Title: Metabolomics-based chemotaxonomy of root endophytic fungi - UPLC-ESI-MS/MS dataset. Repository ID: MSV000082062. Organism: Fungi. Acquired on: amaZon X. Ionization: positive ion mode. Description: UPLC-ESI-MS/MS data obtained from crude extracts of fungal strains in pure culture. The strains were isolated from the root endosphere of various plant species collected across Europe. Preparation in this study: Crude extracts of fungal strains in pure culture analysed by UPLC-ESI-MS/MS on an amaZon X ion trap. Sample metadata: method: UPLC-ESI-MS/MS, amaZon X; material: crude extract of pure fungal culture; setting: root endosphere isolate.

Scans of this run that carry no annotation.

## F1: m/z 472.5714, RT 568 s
198.016 14
205.999 9
216.110 66
224.011 10
265.139 6
282.227 8
284.929 5
291.113 11
319.678 6
342.969 5
367.242 6
400.038 7
408.060 7
410.991 5
436.157 5
437.157 9
452.117 9
453.036 17
454.226 100
455.148 34
455.246 8
456.034 9

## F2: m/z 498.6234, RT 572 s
236.049 10
480.225 100
481.215 34

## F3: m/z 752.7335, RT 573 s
277.045 10
309.122 6
321.089 10
322.916 6
397.048 7
437.094 7
439.016 7
542.190 6
623.255 6
691.383 12
704.191 7
714.198 10
715.246 8
732.339 12
732.535 7
733.282 24
733.503 8
734.376 15
734.932 6
735.351 100
736.205 9
736.431 11

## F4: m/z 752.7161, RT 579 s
317.119 20
353.127 14
438.998 16
454.966 74
455.945 60
456.996 90
457.956 38
480.222 44
583.147 19
593.219 14
610.814 17
611.219 15
619.206 14
633.046 17
642.402 21
704.265 18
716.039 14
732.337 23
733.418 33
735.347 100
736.504 22
750.297 36

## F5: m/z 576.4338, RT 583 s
265.024 11
277.103 12
296.883 9
338.147 7
404.916 8
441.113 14
446.945 15
455.057 7
471.033 7
514.287 11
514.983 13
516.241 7
538.197 8
540.990 10
556.293 27
557.255 18
558.160 12
558.885 12
559.225 100
559.339 16
560.180 27
560.307 9

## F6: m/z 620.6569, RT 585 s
277.100 10
278.978 6
317.120 13
321.037 7
349.029 9
367.974 7
375.844 6
403.085 5
491.081 16
515.183 7
519.223 5
535.018 5
558.998 9
583.282 6
591.216 6
600.107 8
601.268 11
601.999 15
602.348 26
603.294 100
604.224 7
609.866 6

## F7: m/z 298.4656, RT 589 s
100.024 36
188.834 30
270.269 7
278.133 100

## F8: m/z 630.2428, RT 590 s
331.997 20
334.039 69
343.926 87
344.975 18
349.002 16
350.005 37
350.958 58
359.910 100
360.909 28
404.945 15
418.010 31
418.932 20
433.963 14
462.008 40
462.996 15
517.051 39
518.089 12
528.051 15
531.039 15
611.298 28
612.302 25
613.216 79

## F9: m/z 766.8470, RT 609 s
247.056 5
291.094 26
292.105 7
299.040 4
335.056 14
623.213 8
661.377 6
705.412 8
748.882 5
749.420 100
750.067 5
750.450 25

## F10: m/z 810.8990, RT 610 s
291.117 24
292.061 5
309.014 4
335.072 14
352.977 5
396.995 5
529.213 5
573.337 5
661.404 4
705.436 7
749.341 7
793.458 100
794.425 40

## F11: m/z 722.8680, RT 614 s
291.143 19
335.060 6
352.976 4
617.325 4
661.309 11
705.398 100
706.367 28

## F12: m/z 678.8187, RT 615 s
291.093 17
292.080 5
335.056 12
573.296 5
617.340 7
661.361 100
662.349 26

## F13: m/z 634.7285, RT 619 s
291.092 13
298.991 5
335.012 7
491.123 6
529.238 5
573.275 4
617.329 100
618.302 16

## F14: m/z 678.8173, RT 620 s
291.079 14
335.007 6
535.119 8
573.330 6
661.336 100
662.072 4
662.376 18

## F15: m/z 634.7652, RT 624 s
291.098 10
335.045 8
491.098 8
573.296 5
617.327 100
618.313 22

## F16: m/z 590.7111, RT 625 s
291.079 15
335.074 6
447.073 10
573.270 100
574.241 19

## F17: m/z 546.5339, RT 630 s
335.055 6
403.002 11
529.185 100
530.207 26

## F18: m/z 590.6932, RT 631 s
291.076 14
447.115 7
485.131 5
572.623 6
573.281 100
574.168 13

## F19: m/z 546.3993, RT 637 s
254.937 6
265.082 7
291.123 5
302.950 4
329.019 11
335.101 5
378.803 5
387.191 6
403.031 4
413.093 4
471.026 6
500.169 5
513.022 4
514.205 9
525.321 5
527.169 5
528.127 5
528.385 5
529.202 100
530.225 22
543.812 5

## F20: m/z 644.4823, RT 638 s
257.045 12
282.956 8
301.086 10
327.118 5
459.087 23
491.189 5
539.278 10
568.180 8
571.267 4
583.333 7
584.346 5
585.315 7
586.293 40
587.232 4
624.408 6
625.277 6
626.408 9
627.355 100
628.328 17

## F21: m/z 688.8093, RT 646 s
283.921 17
353.046 21
382.227 38
406.123 20
408.096 17
410.038 100
410.293 24
467.430 17
559.207 29
589.116 19
634.161 24
641.324 23
642.353 36
643.240 18
645.302 21
651.359 22
662.672 17
668.382 75
668.624 19
669.312 84
670.369 18
671.451 70

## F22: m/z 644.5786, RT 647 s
253.866 17
267.046 18
327.928 20
343.022 29
438.866 18
453.961 17
459.002 27
459.146 21
485.205 23
531.023 17
535.553 18
541.036 25
553.204 20
583.365 18
605.834 36
606.743 19
613.115 19
615.022 27
624.359 32
625.365 19
626.258 58
627.341 100

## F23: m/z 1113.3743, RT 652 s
595.274 4
682.383 4
700.424 8
811.482 6
829.479 21
830.456 6
1076.813 11
1077.785 9
1094.800 100
1095.698 62

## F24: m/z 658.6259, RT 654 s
221.022 6
265.072 11
282.938 7
304.012 6
334.916 7
353.927 6
441.049 7
453.079 11
459.088 32
460.172 9
540.649 6
553.303 6
584.481 6
607.741 7
622.195 7
634.835 6
637.616 8
638.503 14
639.304 11
640.214 11
641.382 100
642.494 21

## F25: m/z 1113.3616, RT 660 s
682.400 5
700.367 8
726.389 4
811.368 5
827.453 6
829.433 19
830.498 5
1076.770 9
1077.754 6
1092.780 5
1093.783 4
1094.790 100
1095.730 59

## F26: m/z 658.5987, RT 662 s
264.993 5
271.118 6
370.947 5
415.120 5
459.049 100
460.060 9
597.392 4
638.397 25
639.458 5
640.384 10
641.339 46
642.164 4

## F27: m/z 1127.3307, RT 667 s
595.292 4
714.453 7
825.447 6
843.524 17
844.464 6
908.605 6
1090.772 11
1091.785 5
1108.838 100
1109.740 66

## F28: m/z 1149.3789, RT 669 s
623.332 11
679.364 8
736.452 19
902.650 11
903.713 9
907.588 6
973.643 6
989.724 5
990.688 4
1017.634 25
1018.665 11
1020.586 5
1021.589 5
1035.676 100
1036.648 55
1037.671 16
1104.792 5
1118.716 4
1130.750 30
1131.784 20
1132.684 5

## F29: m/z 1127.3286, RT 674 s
714.429 6
825.460 4
843.502 23
844.393 5
908.632 5
1090.763 10
1091.741 7
1108.802 100
1109.770 63

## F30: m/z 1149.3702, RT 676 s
566.235 5
589.286 8
623.258 9
702.447 6
736.502 17
902.652 10
903.615 5
907.549 6
948.670 6
989.662 6
1017.726 16
1018.730 11
1020.679 8
1035.673 100
1036.696 53
1037.654 16
1104.770 8
1105.814 4
1118.788 9
1130.847 32
1131.832 12
1132.784 6

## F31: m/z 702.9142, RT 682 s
315.094 29
372.921 18
379.012 22
401.960 23
423.042 26
430.112 32
459.048 19
489.196 24
503.112 82
565.428 19
624.148 17
630.522 18
659.427 18
667.355 22
681.959 18
682.396 36
682.625 35
682.840 18
683.356 42
684.624 43
685.442 100
692.959 18

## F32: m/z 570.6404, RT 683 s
371.033 31
372.026 5
552.428 5
553.268 100
554.279 26

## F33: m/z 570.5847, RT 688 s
213.044 6
236.022 7
256.085 15
271.044 6
281.975 10
284.879 6
321.114 13
371.085 67
401.147 5
464.897 6
498.397 8
505.091 8
508.897 6
532.245 8
537.272 6
546.303 5
550.395 7
551.164 15
551.919 5
553.294 100
554.200 8
564.430 5

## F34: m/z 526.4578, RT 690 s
221.035 9
228.023 7
310.991 10
313.069 7
315.088 11
319.145 7
327.046 49
352.002 7
352.790 8
353.835 7
384.149 8
425.078 8
455.096 10
463.035 7
480.070 8
506.136 12
507.237 12
507.969 8
508.765 15
509.232 100
510.241 32
524.322 10

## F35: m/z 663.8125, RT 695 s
283.201 6
321.086 5
335.055 6
345.041 6
455.112 5
491.225 8
495.164 11
505.111 5
523.394 57
543.268 100
544.266 34
545.356 12
551.215 22
552.257 7
575.377 5
607.347 34
608.332 9
617.308 5
643.230 5
644.127 5
645.435 10
647.397 10

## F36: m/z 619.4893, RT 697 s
186.022 11
274.085 11
307.167 9
363.022 13
364.930 19
447.084 10
456.232 10
470.275 10
485.147 10
499.213 100
499.424 10
500.315 32
539.339 14
543.165 13
550.086 11
561.142 17
568.393 11
582.325 11
583.144 14
599.261 12
601.243 80
602.310 30

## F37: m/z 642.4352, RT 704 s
242.865 10
308.968 8
310.103 15
311.050 22
313.023 10
317.014 8
327.012 16
328.993 40
366.052 17
398.139 10
403.072 9
415.055 15
461.019 34
462.021 9
477.038 16
579.189 35
597.213 100
598.276 26
623.139 10
623.380 28
624.300 14
625.410 14

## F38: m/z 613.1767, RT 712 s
244.959 5
266.898 7
312.907 5
335.082 7
390.990 6
396.970 8
397.834 6
413.147 7
415.012 9
451.746 6
453.066 12
461.143 28
462.244 6
531.116 45
531.611 12
532.118 100
533.137 11
577.369 6
593.345 7
596.977 8
597.211 26
598.772 5

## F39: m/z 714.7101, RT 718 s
309.994 8
433.003 4
549.770 4
622.427 6
623.386 7
640.388 89
641.404 27
666.387 11
694.463 15
695.520 7
696.438 100
697.049 10
697.398 34

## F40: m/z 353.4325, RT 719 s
277.302 31
295.927 23
319.141 15
333.022 100

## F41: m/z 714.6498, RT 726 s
310.039 8
433.140 28
434.140 7
622.411 4
623.401 7
638.400 5
640.429 83
641.395 15
666.420 4
694.489 14
695.496 7
696.411 100
697.418 19

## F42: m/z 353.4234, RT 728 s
143.866 98
205.115 46
272.954 12
277.069 57
294.928 82
296.822 100

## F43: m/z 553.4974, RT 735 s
203.064 5
226.990 4
285.015 7
312.984 4
327.030 7
336.988 5
353.034 5
418.964 100
420.015 24
421.056 5
424.085 5
451.138 11
453.050 5
472.102 6
478.092 9
479.077 4
509.051 5
518.114 6
534.312 5
535.209 8
536.321 15
537.196 18

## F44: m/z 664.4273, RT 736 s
311.113 9
329.913 12
331.980 20
333.998 100
334.980 27
336.035 9
381.179 7
382.213 22
475.194 6
523.357 92
524.305 16
543.210 7
551.182 32
552.209 12
553.290 12
603.396 7
607.334 61
608.384 7
619.304 6
645.361 15
647.318 14
662.438 7

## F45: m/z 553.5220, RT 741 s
321.170 17
327.075 19
343.061 30
354.875 31
370.922 92
380.176 16
386.053 26
391.148 17
418.959 100
450.209 19
453.078 22
463.229 45
465.037 21
477.272 15
493.184 17
533.272 27
534.306 53
535.624 19
536.450 39
536.972 30
537.240 55
537.382 20

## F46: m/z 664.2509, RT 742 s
333.996 6
380.183 66
381.173 100
382.168 38
383.182 7
523.396 33
551.210 11
552.197 7
607.347 10
608.319 5
646.400 4
647.383 5
661.572 17

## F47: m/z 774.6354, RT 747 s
267.114 8
299.068 8
308.966 8
343.038 21
489.244 14
491.124 8
515.238 39
516.216 19
517.239 8
519.216 9
536.898 8
547.172 19
599.319 8
613.568 10
688.413 9
726.421 10
754.571 9
755.465 11
755.731 9
756.508 12
757.488 100
758.547 12

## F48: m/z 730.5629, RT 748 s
221.018 6
265.055 7
299.159 10
342.884 5
343.266 5
353.049 8
415.160 5
433.086 9
481.201 5
497.118 7
499.179 5
503.088 22
504.126 7
625.384 7
669.336 7
709.485 8
710.484 6
711.509 11
713.480 100
714.462 17
727.399 6

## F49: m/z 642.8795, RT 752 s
264.984 5
299.109 7
343.074 9
415.065 15
416.045 4
624.642 4
625.372 100
626.325 17

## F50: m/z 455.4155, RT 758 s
149.178 34
199.012 41
292.151 41
312.350 50
313.218 64
317.084 36
325.965 56
345.179 48
360.803 34
381.238 47
384.937 48
394.799 40
411.169 95
412.852 91
414.021 46
414.276 53
433.149 100
435.129 65
437.303 46
449.716 40
449.954 36
450.902 42

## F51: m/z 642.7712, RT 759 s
309.142 11
309.981 42
311.077 15
326.980 10
329.047 10
342.939 12
347.052 12
411.098 10
415.054 24
554.379 10
580.273 13
587.142 10
596.230 14
597.159 15
598.270 12
605.417 15
606.321 13
622.614 13
623.472 20
624.389 23
625.394 100
626.425 17

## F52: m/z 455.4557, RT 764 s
168.991 33
176.111 100
245.151 32
313.191 30
314.961 24
317.013 30
325.113 51
327.046 82
332.022 26
385.085 25
396.741 29
408.115 38
411.053 40
413.023 66
419.189 48
434.276 31
435.129 38
435.301 29
435.682 44
436.143 88
437.160 100
437.503 35

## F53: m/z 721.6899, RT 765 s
397.125 100
398.094 15
577.417 6
687.302 4
700.389 5
701.349 4
719.528 65

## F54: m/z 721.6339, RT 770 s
397.123 78
398.055 9
419.008 6
578.476 5
675.431 5
701.478 5
719.502 100

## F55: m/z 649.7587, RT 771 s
280.965 11
331.062 15
335.136 27
349.132 100
350.072 12
359.103 13
367.131 36
369.140 27
377.093 45
378.298 12
395.143 19
396.171 14
475.174 13
477.268 16
489.206 15
601.324 13
629.493 25
630.481 23
631.466 61
632.330 13
632.528 13
647.353 20

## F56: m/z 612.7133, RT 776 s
255.064 72
283.141 100
284.066 15
332.951 11
335.060 7
338.207 8
360.057 15
377.045 8
393.019 9
394.030 12
440.292 9
455.293 7
466.202 14
467.201 10
565.196 14
591.366 9
593.228 16
593.489 9
594.112 8
594.339 10
595.410 11
595.954 7

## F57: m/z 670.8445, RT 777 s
223.018 14
309.022 15
315.074 23
327.080 36
329.038 13
383.116 14
387.019 13
409.132 14
437.005 12
492.102 17
508.886 11
509.224 100
510.313 20
527.179 11
555.279 13
581.040 14
625.096 15
633.288 24
651.358 16
652.761 11
653.360 71
669.255 12

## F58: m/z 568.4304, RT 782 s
341.198 73
342.203 13
359.140 4
387.126 100
388.102 44
389.047 8
414.988 6
507.108 8
551.296 4

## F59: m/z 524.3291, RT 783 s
177.019 14
189.006 30
197.023 11
212.223 23
220.974 16
229.108 12
260.897 11
283.162 28
300.828 13
301.152 27
313.127 10
339.020 100
339.983 16
380.963 10
446.943 11
451.153 22
463.193 26
505.249 15
506.307 22
506.962 20
507.169 53
508.226 12

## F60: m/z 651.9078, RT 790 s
305.124 6
331.231 4
333.181 21
335.195 9
351.136 100
352.133 25
359.124 19
369.150 34
370.194 4
377.165 100
378.151 14
379.168 6
395.178 30
396.299 11
615.616 4
632.890 4
633.463 67
634.508 26

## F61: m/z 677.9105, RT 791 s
331.140 10
359.169 16
360.241 5
377.182 100
378.157 21
395.121 30
396.057 5
659.596 27
660.483 8
675.477 4

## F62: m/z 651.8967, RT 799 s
309.134 8
333.176 21
335.108 6
337.061 6
351.159 100
352.153 19
353.034 7
359.152 23
369.049 49
370.077 16
370.971 16
377.148 88
378.145 16
379.105 6
395.108 28
613.338 43
614.372 15
615.372 10
631.342 14
632.364 7
633.485 67
634.516 22

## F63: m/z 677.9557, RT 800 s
283.108 10
331.213 6
335.122 6
359.114 22
360.162 6
377.163 100
378.185 19
393.082 5
395.104 40
396.123 11
491.254 5
503.194 8
617.408 6
641.468 7
642.618 4
659.487 34
660.403 14
675.247 5
